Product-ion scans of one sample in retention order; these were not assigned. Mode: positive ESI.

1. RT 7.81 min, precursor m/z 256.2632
113.133	3
120.983	3
125.089	3
154.049	3
183.913	3
192.143	3
214.921	3
231.060	3
232.930	3
256.263	100

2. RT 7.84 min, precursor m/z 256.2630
97.082	2
142.998	3
159.130	3
170.013	2
178.988	3
189.159	2
197.027	2
204.935	3
221.151	2
256.264	100

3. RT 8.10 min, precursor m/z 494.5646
212.904	6
215.105	6
226.953	6
288.919	14
309.898	7
424.892	6
462.503	8
491.299	7
492.554	8
494.566	100

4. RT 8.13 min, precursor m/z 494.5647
158.964	7
190.917	8
226.951	9
288.923	22
444.032	7
451.172	8
465.301	7
492.255	7
492.338	10
494.565	100

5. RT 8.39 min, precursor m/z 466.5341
134.074	8
214.006	8
247.861	8
262.917	8
365.245	8
383.158	8
397.887	8
404.822	8
463.266	8
466.535	100

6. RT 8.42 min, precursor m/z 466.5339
98.972	7
285.882	9
307.863	6
351.259	6
353.274	12
357.162	7
370.195	7
381.236	6
418.906	7
466.538	100

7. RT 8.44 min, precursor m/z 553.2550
205.107	6
242.067	6
281.133	6
300.203	8
383.185	6
398.093	6
497.277	6
528.112	6
539.026	7
553.255	100

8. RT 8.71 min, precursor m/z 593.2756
158.959	3
226.950	5
447.216	3
460.229	4
461.230	5
474.230	3
505.217	3
533.257	19
534.252	8
593.275	100

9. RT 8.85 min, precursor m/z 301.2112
101.066	6
139.114	6
168.178	6
228.144	6
240.238	13
257.247	18
258.249	30
270.179	6
298.313	6
301.210	100

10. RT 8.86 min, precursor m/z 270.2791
109.101	6
182.899	7
206.168	5
235.196	8
244.865	6
255.194	8
257.913	7
261.026	8
270.279	100

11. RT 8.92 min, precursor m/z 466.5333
172.064	4
224.259	4
235.123	4
239.101	4
262.937	5
397.225	4
430.311	5
432.808	4
444.144	4
466.536	100

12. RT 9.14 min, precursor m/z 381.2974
98.069	7
109.100	20
110.101	7
111.121	8
121.069	7
158.963	8
287.911	7
313.199	8
372.208	7
381.296	100

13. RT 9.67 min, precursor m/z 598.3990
225.070	6
226.954	10
294.940	6
430.923	11
452.453	7
465.345	7
563.394	6
569.134	6
596.435	9
598.397	100

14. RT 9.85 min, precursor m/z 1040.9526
226.954	14
260.136	9
333.112	10
430.918	17
494.566	100
495.565	40
503.305	10
518.800	9
770.830	14
852.800	12

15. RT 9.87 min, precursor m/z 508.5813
188.096	7
197.018	8
226.950	10
301.173	6
336.262	9
421.233	8
437.910	6
440.179	6
506.426	6
508.582	100

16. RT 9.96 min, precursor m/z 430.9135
136.079	9
138.104	8
158.967	14
226.952	100
227.952	9
254.203	7
294.938	9
334.305	8
387.354	8
428.299	12

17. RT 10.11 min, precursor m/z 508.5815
158.967	5
203.108	5
226.951	7
306.894	6
410.484	6
443.325	5
489.805	4
504.663	5
506.333	4
508.580	100

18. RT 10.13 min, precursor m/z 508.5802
153.055	5
165.092	5
220.941	6
232.132	5
240.265	6
242.274	5
256.305	7
413.260	13
506.568	8
508.578	100

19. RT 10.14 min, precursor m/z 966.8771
226.957	10
494.565	100
495.297	45
495.570	61
496.308	21
496.572	11
497.305	8
498.320	11
616.680	6
966.879	7

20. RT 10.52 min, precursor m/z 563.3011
158.965	22
226.950	17
294.943	15
362.927	23
433.194	12
435.255	13
447.217	17
535.315	18
560.384	15
563.300	100

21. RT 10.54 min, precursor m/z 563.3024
158.961	8
226.950	17
294.942	10
362.924	38
430.917	24
435.250	6
461.225	10
507.268	7
535.301	10
563.300	100

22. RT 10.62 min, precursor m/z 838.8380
158.963	10
216.924	10
226.952	100
362.922	10
430.908	26
494.562	13
566.884	34
634.874	32
702.859	27
768.236	11

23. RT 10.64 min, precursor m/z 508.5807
90.972	4
230.932	3
268.257	4
270.313	3
363.780	3
410.472	4
453.785	5
499.841	4
506.571	4
508.579	100

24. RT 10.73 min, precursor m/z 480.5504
254.284	3
284.824	3
402.009	4
418.300	4
439.294	3
441.295	34
442.296	12
442.351	3
445.774	3
480.547	100

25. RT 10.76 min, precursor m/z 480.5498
107.969	6
214.897	6
243.934	6
436.482	6
437.335	6
441.294	66
442.298	22
443.301	7
444.259	6
480.549	100

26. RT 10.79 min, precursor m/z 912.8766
158.963	13
174.940	8
226.951	38
388.836	8
494.566	100
495.569	70
496.569	12
498.897	10
592.793	7
643.130	9

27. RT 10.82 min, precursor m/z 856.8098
158.964	7
226.949	7
315.157	7
438.501	40
439.270	5
439.299	5
439.510	13
441.297	100
442.296	20
583.871	5

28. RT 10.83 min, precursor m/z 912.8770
158.960	13
226.950	16
362.922	24
441.296	9
443.313	9
492.548	11
494.566	100
495.567	40
496.566	10
854.662	9

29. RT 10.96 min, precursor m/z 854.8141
226.949	17
245.943	6
294.931	8
430.909	7
438.501	34
439.502	11
441.294	100
442.296	8
651.760	6
827.701	6

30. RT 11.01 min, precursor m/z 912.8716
218.116	8
226.951	27
320.873	8
362.921	9
362.958	8
441.287	9
494.565	100
495.569	26
496.569	11
497.577	11

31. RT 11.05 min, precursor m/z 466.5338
128.970	4
158.964	9
214.256	4
226.951	17
352.805	6
362.919	8
425.315	4
458.274	5
464.443	7
466.532	100

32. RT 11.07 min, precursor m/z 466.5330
184.896	8
226.953	14
299.128	7
299.893	8
353.256	7
375.860	7
398.037	8
400.797	7
464.524	7
466.536	100

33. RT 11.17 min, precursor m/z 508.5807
139.149	3
200.949	3
256.290	5
270.314	4
398.263	3
441.299	7
443.303	3
505.331	5
506.552	4
508.578	100

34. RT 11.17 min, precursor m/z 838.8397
158.964	19
226.951	100
227.953	15
362.926	27
430.916	18
441.313	12
498.899	16
566.892	37
634.966	12
702.865	35

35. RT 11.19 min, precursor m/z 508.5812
200.947	3
256.298	5
280.863	3
306.891	4
363.286	3
441.300	8
442.302	6
468.862	4
506.561	4
508.583	100

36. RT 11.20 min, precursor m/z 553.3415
270.281	4
385.158	4
441.216	9
442.220	6
497.280	100
498.284	34
499.284	10
539.300	4
551.336	4
551.596	3

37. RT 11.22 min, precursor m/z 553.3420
441.218	13
464.516	3
497.282	100
498.284	27
499.295	5
515.281	4
550.631	6

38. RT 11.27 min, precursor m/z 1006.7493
135.018	15
158.973	11
226.952	100
430.914	13
457.825	12
480.539	12
633.291	11
702.865	14
704.967	12
972.989	11

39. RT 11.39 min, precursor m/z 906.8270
158.963	22
226.950	100
430.913	34
538.252	15
565.241	17
566.243	18
625.260	17
634.877	20
702.856	19
903.567	43

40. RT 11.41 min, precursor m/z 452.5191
226.943	10
228.265	11
239.281	5
270.708	5
315.002	5
320.865	5
394.115	5
413.256	6
450.422	5
452.516	100

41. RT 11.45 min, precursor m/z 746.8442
158.964	9
226.951	7
430.912	3
494.559	4
542.677	3
693.354	4
709.378	100
710.382	44
711.377	6
746.843	16

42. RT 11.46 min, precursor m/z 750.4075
158.960	5
226.950	7
693.348	5
709.378	100
710.381	49
711.376	53
712.381	18
746.845	3
747.846	6
750.405	6

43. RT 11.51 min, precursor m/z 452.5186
159.969	5
178.988	5
226.948	5
228.266	9
248.915	5
261.024	5
268.845	5
269.773	7
413.265	6
452.516	100

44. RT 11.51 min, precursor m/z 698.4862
158.963	18
226.950	100
311.296	13
362.922	38
430.908	25
498.895	16
566.885	40
630.574	11
634.871	16
698.487	62

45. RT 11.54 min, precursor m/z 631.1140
158.964	29
226.949	100
227.951	11
362.930	28
404.899	10
430.910	45
498.902	27
530.511	12
566.884	12
631.107	12

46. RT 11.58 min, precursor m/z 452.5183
158.969	8
187.033	7
216.918	6
260.033	7
270.702	10
385.276	9
414.269	6
449.215	10
450.765	9
452.517	100

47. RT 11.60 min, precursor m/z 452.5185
124.112	8
184.886	9
188.068	11
226.952	13
228.267	7
261.025	8
277.135	7
348.298	7
440.851	8
452.519	100

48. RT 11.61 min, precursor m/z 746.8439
693.348	5
709.377	100
710.380	39
711.378	15

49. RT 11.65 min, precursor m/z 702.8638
158.983	29
226.978	100
289.133	33
345.201	44
362.969	36
401.274	19
430.966	80
498.960	20
566.954	35
591.463	20

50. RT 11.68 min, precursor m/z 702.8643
158.985	50
226.978	97
289.133	25
345.204	48
362.969	64
401.274	19
430.964	100
498.955	30
566.967	30
591.458	60

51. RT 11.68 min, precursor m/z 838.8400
113.085	7
158.981	24
226.979	100
362.971	24
430.963	27
498.964	10
566.952	38
634.953	15
702.946	19
770.956	11

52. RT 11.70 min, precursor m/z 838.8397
158.963	32
226.952	100
362.152	13
362.929	26
430.915	36
431.918	19
566.891	41
568.905	13
702.864	32
838.840	15

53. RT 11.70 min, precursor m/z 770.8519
158.966	30
226.952	100
227.953	8
362.926	30
417.008	9
430.916	33
473.071	21
498.904	41
566.887	39
634.872	17

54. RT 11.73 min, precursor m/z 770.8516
158.964	24
226.952	100
360.951	13
362.924	19
430.912	16
474.073	18
498.905	37
566.890	26
634.878	13
703.505	19

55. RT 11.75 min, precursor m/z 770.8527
158.963	29
226.953	100
227.955	9
362.925	19
430.912	34
498.901	22
566.890	17
567.892	9
634.870	12
702.854	16

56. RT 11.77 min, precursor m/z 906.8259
226.952	100
227.953	21
294.938	18
362.925	44
430.910	33
498.899	19
566.892	43
634.872	46
702.867	27
770.848	27

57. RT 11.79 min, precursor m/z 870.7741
158.968	14
204.181	10
226.950	100
362.927	16
430.912	48
498.904	18
557.789	9
566.888	19
593.274	16
634.867	11

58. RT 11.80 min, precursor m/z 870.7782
158.966	17
226.951	100
362.926	40
363.929	17
430.914	27
498.886	13
566.882	35
567.892	14
634.864	20
832.301	15

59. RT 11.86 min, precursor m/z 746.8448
200.983	8
226.985	16
227.979	6
269.139	7
583.607	7
693.452	6
695.258	10
709.481	100
710.485	46
711.487	11

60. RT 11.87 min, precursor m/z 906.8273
158.966	22
226.952	100
362.928	37
430.912	16
498.898	25
566.894	25
634.877	35
702.866	35
770.852	41
771.856	15

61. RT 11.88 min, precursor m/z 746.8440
158.967	15
160.968	10
226.954	40
653.318	13
693.351	17
709.382	100
710.383	42
711.372	22
742.821	10
746.845	25

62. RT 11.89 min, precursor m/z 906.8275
226.978	100
294.972	21
362.968	33
430.964	24
498.963	31
566.956	21
634.951	42
702.948	30
770.943	43
838.940	13

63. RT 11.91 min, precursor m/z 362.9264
146.855	4
158.981	66
159.989	10
194.768	4
200.933	4
226.977	100
253.154	4
297.008	4
337.031	5
361.235	6

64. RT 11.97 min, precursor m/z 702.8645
158.999	35
161.001	12
227.001	77
345.237	13
363.007	29
431.009	100
432.006	12
495.381	12
499.009	15
567.012	32

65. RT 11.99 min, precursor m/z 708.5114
158.983	16
226.973	20
383.184	16
495.319	100
496.323	31
497.317	15
551.386	55
607.457	18
663.527	75
664.526	53

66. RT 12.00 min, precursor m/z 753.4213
226.980	18
430.965	10
685.508	100
686.513	77
696.433	9
709.455	46
710.457	24
711.461	36
712.451	26
726.532	10

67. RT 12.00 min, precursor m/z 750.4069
226.976	24
685.508	100
686.518	44
709.459	38
710.461	20
711.457	21
712.458	17
726.558	10
727.543	10
746.930	13

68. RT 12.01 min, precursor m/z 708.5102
439.201	11
495.264	39
496.268	19
551.327	20
552.329	9
607.390	16
663.451	72
664.455	26
665.459	10
708.508	100

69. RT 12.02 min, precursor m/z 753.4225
158.962	7
226.952	11
685.435	100
686.440	53
687.434	8
709.382	17
710.381	12
711.379	9
712.383	8
753.419	10

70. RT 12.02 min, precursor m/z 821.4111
157.087	14
161.107	16
162.129	11
163.121	10
226.950	16
430.909	13
685.435	100
686.436	41
687.448	16
726.459	10

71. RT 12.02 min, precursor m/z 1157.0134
158.966	8
226.953	18
362.927	7
430.917	5
494.564	100
495.569	40
496.572	9
498.904	8
1069.725	4
1157.015	9

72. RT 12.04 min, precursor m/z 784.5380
118.119	13
122.096	100
123.093	27
124.086	23
226.952	24
379.921	16
495.275	13
663.449	18
685.433	71
686.440	60

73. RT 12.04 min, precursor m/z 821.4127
158.962	10
161.109	8
226.954	16
362.921	9
685.435	100
686.342	8
686.437	45
687.455	12
726.479	8
817.904	7

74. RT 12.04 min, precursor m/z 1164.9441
226.952	26
362.922	8
430.923	6
495.581	8
496.573	8
498.899	12
685.436	100
686.438	53
687.443	15
1164.945	12

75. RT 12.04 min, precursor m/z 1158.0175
226.951	17
362.931	13
494.567	100
495.571	34
496.573	11
498.900	9
685.434	28
1041.784	7
1118.900	6
1158.013	7

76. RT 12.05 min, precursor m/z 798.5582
136.113	100
137.109	46
226.952	41
362.928	20
430.916	24
566.884	17
660.804	17
685.439	45
686.443	22
687.311	20

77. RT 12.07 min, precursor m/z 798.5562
136.112	100
137.107	19
158.963	7
226.950	33
388.855	9
498.900	10
556.855	10
685.435	29
686.435	15
772.020	7

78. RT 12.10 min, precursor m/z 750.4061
226.951	27
685.437	100
686.437	21
709.378	62
710.382	19
711.376	18
712.377	12
713.371	11
746.853	11
748.848	11

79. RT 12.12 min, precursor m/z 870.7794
226.978	100
362.971	27
364.971	13
430.969	25
498.957	12
566.955	28
593.346	11
634.948	10
685.502	9
702.947	31

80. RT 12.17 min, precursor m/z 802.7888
137.125	11
146.133	18
158.982	31
226.976	100
362.966	24
430.960	40
498.954	30
566.950	30
634.939	15
702.951	15

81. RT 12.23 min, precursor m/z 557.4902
119.019	5
216.921	7
225.185	4
226.948	5
279.191	52
280.195	14
352.892	5
554.867	5
555.333	8
557.489	100

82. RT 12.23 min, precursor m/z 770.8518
158.964	29
226.950	100
362.926	23
430.914	35
498.900	36
566.885	23
634.881	12
702.863	10
768.582	9
770.849	12

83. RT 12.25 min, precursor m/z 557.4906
216.922	4
226.952	8
279.191	55
280.194	10
311.296	3
357.074	4
504.510	3
517.513	5
555.341	5
557.489	100

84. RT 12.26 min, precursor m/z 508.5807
226.949	7
228.229	13
254.300	9
271.317	8
284.297	12
322.879	7
371.154	12
434.825	7
441.293	14
508.578	100

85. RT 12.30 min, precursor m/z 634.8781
158.983	55
159.989	14
226.979	100
294.968	20
362.970	81
363.978	15
430.966	77
498.966	15
536.623	21
571.445	14

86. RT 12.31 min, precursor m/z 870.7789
158.982	18
214.180	12
226.977	100
362.968	16
430.960	22
498.962	34
566.953	21
593.346	12
634.948	11
702.942	16

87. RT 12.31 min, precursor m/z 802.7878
158.984	30
226.978	100
362.968	20
363.974	18
430.964	32
489.930	11
498.962	36
522.681	12
530.899	12
566.974	22

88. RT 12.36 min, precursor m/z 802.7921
158.961	19
226.950	100
264.894	11
362.926	22
430.912	58
431.905	12
498.894	33
566.887	24
634.871	21
770.852	16

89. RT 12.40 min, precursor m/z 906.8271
158.963	22
226.952	100
362.925	20
430.914	37
498.906	22
566.891	13
634.878	28
702.864	26
770.855	31
838.842	22

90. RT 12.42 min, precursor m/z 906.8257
158.962	15
226.951	100
362.927	34
430.914	26
498.901	15
566.890	16
634.880	39
635.887	12
702.869	14
770.855	24

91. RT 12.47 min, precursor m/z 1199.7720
158.956	9
226.949	12
227.954	11
420.871	13
430.905	20
556.835	9
1095.919	10
1136.439	9
1196.422	11
1199.774	100

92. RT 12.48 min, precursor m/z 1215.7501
226.953	58
242.925	12
363.929	14
430.912	20
634.901	14
1142.909	13
1143.710	12
1178.729	14
1211.255	12
1215.740	100

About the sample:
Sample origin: Cyanobacteria
Acquired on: maXis
Preparation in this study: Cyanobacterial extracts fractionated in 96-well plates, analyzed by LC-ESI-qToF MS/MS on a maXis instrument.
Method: LC-ESI-qToF MS/MS, maXis
Data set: Cyanobacteria
MassIVE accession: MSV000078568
